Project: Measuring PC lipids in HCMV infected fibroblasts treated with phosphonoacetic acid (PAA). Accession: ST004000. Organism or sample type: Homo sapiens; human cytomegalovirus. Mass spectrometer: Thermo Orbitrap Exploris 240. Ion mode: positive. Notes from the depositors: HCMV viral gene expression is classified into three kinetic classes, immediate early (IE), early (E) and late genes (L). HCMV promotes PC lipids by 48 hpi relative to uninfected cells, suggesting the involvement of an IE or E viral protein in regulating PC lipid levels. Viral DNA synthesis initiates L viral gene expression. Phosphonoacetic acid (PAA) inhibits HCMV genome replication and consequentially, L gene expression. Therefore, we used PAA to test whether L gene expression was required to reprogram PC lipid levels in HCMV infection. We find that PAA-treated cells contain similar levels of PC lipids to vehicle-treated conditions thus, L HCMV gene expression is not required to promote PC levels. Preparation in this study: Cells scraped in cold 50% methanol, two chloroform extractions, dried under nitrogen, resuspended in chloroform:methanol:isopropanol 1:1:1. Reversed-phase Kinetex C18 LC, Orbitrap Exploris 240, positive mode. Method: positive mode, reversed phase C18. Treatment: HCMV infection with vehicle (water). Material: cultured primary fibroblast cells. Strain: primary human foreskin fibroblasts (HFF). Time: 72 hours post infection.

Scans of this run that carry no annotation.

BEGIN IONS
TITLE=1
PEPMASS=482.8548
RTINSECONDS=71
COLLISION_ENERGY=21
95.916 26
134.048 26
166.863 20
167.851 22
202.078 100
217.774 20
END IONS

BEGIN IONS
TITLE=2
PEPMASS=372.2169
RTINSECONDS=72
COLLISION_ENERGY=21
73.047 18
89.864 16
113.850 16
115.953 16
117.125 14
121.066 15
154.949 16
176.130 14
180.861 16
202.078 100
203.084 25
356.070 35
END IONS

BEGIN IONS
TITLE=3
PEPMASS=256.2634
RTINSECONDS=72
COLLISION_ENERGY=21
82.966 1
88.959 2
115.058 1
194.010 10
202.078 6
203.085 2
205.837 1
208.235 2
232.737 2
256.263 100
END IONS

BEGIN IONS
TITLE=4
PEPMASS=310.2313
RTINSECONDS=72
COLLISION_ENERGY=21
57.902 13
86.121 12
125.107 21
138.053 13
175.911 12
191.021 13
202.078 100
207.186 28
310.232 53
END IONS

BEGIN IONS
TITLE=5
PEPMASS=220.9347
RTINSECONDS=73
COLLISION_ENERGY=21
80.000 18
90.977 52
141.912 19
165.055 21
202.077 100
219.213 20
END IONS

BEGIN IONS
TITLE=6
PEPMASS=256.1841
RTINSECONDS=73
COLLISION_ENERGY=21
66.891 2
113.955 2
194.009 17
202.078 11
203.083 2
249.255 2
256.184 100
END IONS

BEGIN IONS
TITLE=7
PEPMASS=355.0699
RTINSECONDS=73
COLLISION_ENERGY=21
73.047 17
83.888 8
202.078 40
285.009 22
355.070 100
END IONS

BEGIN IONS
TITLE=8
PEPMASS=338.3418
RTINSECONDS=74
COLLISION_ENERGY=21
93.910 14
165.804 13
202.078 54
203.083 21
338.343 100
END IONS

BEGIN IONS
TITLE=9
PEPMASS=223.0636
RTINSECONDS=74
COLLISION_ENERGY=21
55.944 13
67.042 14
81.053 12
95.111 15
149.024 24
202.078 100
203.082 20
223.064 90
END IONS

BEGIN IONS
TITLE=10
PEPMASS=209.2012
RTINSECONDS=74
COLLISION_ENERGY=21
92.068 2
104.018 2
202.078 11
209.201 100
END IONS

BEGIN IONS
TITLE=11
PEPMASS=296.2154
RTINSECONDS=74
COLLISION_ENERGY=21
56.952 6
61.946 6
90.977 11
125.107 24
173.851 7
202.077 32
207.186 37
296.216 100
END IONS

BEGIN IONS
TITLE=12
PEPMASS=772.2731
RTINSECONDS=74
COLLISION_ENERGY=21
120.111 12
156.027 11
171.044 11
203.085 100
239.094 12
255.129 11
772.274 14
END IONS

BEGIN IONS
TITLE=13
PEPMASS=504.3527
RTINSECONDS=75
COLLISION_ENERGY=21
102.128 100
107.912 67
119.109 68
142.961 80
211.861 86
261.049 90
END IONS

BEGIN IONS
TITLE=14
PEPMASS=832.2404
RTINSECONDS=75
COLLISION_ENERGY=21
149.045 11
204.030 7
221.085 14
239.096 8
261.012 6
281.051 15
299.062 13
355.070 44
828.671 7
832.241 100
END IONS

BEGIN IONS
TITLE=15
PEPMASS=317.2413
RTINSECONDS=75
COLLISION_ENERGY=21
102.128 100
110.873 29
119.018 28
265.930 34
266.749 31
END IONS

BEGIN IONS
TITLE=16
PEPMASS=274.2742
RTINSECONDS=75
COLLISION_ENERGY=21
58.980 11
69.899 14
83.965 13
104.102 12
118.011 13
159.880 12
176.086 12
274.274 100
END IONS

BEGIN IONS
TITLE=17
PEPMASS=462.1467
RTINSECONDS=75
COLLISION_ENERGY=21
53.648 88
61.141 95
91.445 86
111.595 100
117.174 81
151.263 85
203.279 94
278.327 80
307.711 99
END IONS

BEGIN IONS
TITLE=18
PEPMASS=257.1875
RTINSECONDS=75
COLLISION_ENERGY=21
50.938 10
86.897 9
136.988 10
231.264 9
257.188 100
END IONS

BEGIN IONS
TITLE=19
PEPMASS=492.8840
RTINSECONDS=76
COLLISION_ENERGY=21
58.941 9
102.128 100
109.001 10
134.882 9
149.993 10
158.965 25
164.139 9
181.158 10
202.852 9
216.133 9
464.895 10
492.885 15
END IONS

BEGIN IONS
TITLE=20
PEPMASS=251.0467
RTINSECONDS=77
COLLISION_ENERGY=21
115.986 19
131.045 18
208.245 18
223.076 18
251.047 100
END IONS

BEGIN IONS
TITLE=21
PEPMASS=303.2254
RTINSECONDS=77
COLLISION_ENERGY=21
97.896 49
102.128 100
181.206 42
265.300 41
END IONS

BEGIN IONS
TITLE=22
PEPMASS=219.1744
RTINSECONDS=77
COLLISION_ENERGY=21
75.022 4
144.879 5
150.089 4
219.174 100
END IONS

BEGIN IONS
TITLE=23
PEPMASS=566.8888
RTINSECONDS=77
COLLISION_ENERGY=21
62.038 81
66.919 78
70.084 93
129.865 91
273.964 90
368.680 100
547.099 97
END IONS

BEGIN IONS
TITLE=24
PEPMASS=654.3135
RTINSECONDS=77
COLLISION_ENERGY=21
125.152 16
147.052 15
203.086 100
352.011 15
360.077 14
372.831 15
507.933 16
518.753 15
634.185 16
END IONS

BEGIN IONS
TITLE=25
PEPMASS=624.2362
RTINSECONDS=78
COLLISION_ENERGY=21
86.915 19
150.898 19
203.085 100
225.043 32
239.095 45
280.896 16
285.930 21
295.103 31
352.059 18
447.231 17
498.210 19
624.233 44
END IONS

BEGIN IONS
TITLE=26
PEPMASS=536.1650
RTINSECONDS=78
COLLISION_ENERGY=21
141.165 29
299.062 49
415.037 34
536.164 100
END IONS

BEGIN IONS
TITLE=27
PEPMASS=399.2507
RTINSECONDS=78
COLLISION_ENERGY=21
103.124 15
118.919 16
203.085 100
END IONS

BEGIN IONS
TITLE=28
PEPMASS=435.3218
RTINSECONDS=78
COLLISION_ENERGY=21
73.013 17
92.080 18
92.086 18
203.085 100
END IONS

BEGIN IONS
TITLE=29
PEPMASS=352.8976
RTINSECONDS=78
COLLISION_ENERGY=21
84.949 83
111.023 83
125.935 100
182.035 90
END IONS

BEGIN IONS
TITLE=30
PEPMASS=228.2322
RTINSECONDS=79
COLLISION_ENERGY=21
53.027 5
62.945 5
87.034 4
203.085 34
228.232 100
END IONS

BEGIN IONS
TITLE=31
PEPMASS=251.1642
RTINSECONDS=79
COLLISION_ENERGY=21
65.904 12
65.993 14
68.879 15
98.905 14
149.851 12
157.868 11
251.164 100
END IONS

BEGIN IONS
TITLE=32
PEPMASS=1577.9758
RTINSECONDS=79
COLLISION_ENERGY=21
203.085 100
203.368 14
270.867 13
289.215 13
590.967 16
699.615 14
746.130 15
1247.191 17
1280.719 17
END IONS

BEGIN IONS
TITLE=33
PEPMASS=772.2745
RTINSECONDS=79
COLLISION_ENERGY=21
93.112 100
128.828 80
231.239 88
277.804 94
637.184 80
END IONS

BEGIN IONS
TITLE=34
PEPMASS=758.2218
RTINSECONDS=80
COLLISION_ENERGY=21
94.098 3
98.058 3
102.883 3
127.918 3
149.045 8
221.085 8
225.043 6
239.094 4
251.808 2
281.050 13
299.061 35
341.017 6
355.070 13
359.027 13
415.037 15
429.087 16
478.124 3
490.684 2
503.106 15
519.720 3
642.986 3
758.221 100
END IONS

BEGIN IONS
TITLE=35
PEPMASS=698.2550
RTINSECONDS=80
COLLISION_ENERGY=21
130.115 16
194.130 17
195.901 17
203.085 89
239.095 19
262.948 18
295.103 43
299.063 22
347.908 16
412.348 18
422.041 19
435.794 19
529.624 15
664.191 15
685.971 17
698.255 100
END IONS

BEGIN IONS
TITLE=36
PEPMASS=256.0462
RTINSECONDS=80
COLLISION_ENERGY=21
53.969 7
103.910 7
167.864 7
171.094 7
194.009 52
203.085 59
256.046 100
END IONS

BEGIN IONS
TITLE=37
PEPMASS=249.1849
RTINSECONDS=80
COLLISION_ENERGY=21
193.122 18
235.134 19
249.184 100
END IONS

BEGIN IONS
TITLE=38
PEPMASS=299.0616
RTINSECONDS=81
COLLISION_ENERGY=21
54.060 100
130.923 87
158.085 81
204.126 82
261.053 82
END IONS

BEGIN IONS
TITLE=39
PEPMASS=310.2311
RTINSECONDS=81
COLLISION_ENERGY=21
86.055 25
207.185 64
307.965 29
310.231 100
END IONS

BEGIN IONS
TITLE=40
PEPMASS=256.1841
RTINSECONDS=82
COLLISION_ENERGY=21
61.043 2
194.010 13
203.086 14
256.184 100
END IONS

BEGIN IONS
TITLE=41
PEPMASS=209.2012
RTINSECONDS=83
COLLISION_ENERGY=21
65.959 2
160.990 2
163.060 2
164.172 2
196.858 2
202.078 14
209.201 100
END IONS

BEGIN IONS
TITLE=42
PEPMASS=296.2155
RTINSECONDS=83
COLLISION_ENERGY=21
61.072 6
73.929 7
74.034 6
90.977 9
125.107 25
145.921 6
202.078 42
207.186 49
296.215 100
END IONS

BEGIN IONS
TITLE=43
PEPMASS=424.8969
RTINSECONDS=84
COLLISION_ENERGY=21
131.175 23
158.964 84
184.220 21
190.080 20
202.078 100
203.084 24
215.795 20
226.876 22
424.898 38
END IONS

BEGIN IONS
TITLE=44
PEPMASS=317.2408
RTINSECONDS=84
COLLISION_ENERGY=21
59.075 20
102.128 53
112.077 16
182.013 17
202.078 100
203.085 19
203.957 18
216.261 17
278.982 18
END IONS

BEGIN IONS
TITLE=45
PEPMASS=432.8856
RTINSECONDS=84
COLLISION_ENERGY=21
76.956 18
98.984 31
202.078 100
244.143 19
432.881 19
END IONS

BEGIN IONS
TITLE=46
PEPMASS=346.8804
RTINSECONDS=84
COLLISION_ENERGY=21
80.948 63
91.933 18
152.077 18
169.010 18
202.078 100
226.851 26
232.858 19
END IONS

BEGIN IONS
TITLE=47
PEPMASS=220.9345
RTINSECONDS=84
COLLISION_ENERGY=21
90.977 19
202.078 100
END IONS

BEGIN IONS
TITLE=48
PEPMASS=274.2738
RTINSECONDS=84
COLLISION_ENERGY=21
73.905 11
88.111 10
99.952 11
145.826 12
146.141 10
202.078 80
274.274 100
END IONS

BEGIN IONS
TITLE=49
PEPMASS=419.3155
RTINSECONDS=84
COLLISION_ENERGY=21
58.936 15
132.129 16
202.078 100
203.082 18
238.135 17
354.186 16
384.665 17
END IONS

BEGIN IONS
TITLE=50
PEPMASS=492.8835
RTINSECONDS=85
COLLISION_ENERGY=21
68.923 9
74.922 11
102.128 100
204.147 9
267.077 9
349.720 9
END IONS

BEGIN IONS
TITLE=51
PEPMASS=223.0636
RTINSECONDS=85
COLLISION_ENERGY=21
52.943 17
79.991 16
128.111 20
164.920 38
223.064 100
END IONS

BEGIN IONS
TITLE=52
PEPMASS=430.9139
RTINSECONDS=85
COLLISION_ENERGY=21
80.948 85
98.984 100
124.032 52
125.893 44
129.138 50
208.953 52
285.198 52
354.026 48
END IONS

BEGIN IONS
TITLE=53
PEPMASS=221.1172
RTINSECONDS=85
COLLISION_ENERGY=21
64.921 8
221.117 100
END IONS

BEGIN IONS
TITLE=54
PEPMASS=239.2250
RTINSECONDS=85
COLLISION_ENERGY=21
63.905 9
65.050 8
68.012 8
102.128 100
END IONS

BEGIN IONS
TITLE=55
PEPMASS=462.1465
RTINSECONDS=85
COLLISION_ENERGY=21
65.030 10
203.085 100
279.786 10
345.972 10
END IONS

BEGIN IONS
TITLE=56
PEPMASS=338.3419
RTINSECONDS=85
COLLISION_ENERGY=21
118.104 13
141.115 13
151.999 12
161.143 12
338.342 100
END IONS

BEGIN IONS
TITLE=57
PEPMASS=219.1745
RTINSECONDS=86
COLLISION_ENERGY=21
74.051 5
76.029 5
219.174 100
END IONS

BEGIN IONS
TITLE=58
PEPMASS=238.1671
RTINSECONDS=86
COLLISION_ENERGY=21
53.019 8
102.128 9
131.086 14
132.089 25
152.091 7
182.081 8
238.167 100
END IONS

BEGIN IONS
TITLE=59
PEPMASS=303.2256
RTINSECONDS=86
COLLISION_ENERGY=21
102.032 100
123.149 98
END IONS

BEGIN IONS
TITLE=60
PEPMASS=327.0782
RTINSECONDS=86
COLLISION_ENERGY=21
54.915 26
61.076 27
67.906 29
180.068 29
240.211 33
311.291 29
316.066 28
327.078 100
END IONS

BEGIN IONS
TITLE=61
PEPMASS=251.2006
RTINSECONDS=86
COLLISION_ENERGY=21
52.043 27
80.948 100
144.028 26
211.238 27
223.076 38
251.201 64
END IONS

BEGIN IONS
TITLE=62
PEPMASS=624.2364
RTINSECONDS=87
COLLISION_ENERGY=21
221.085 83
239.095 70
295.103 50
299.142 45
624.238 100
END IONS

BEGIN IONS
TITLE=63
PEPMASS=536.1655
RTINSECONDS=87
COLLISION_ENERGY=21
68.011 28
102.135 27
137.879 30
143.014 24
158.111 28
281.052 41
299.062 100
386.123 27
477.810 26
498.412 27
536.166 80
END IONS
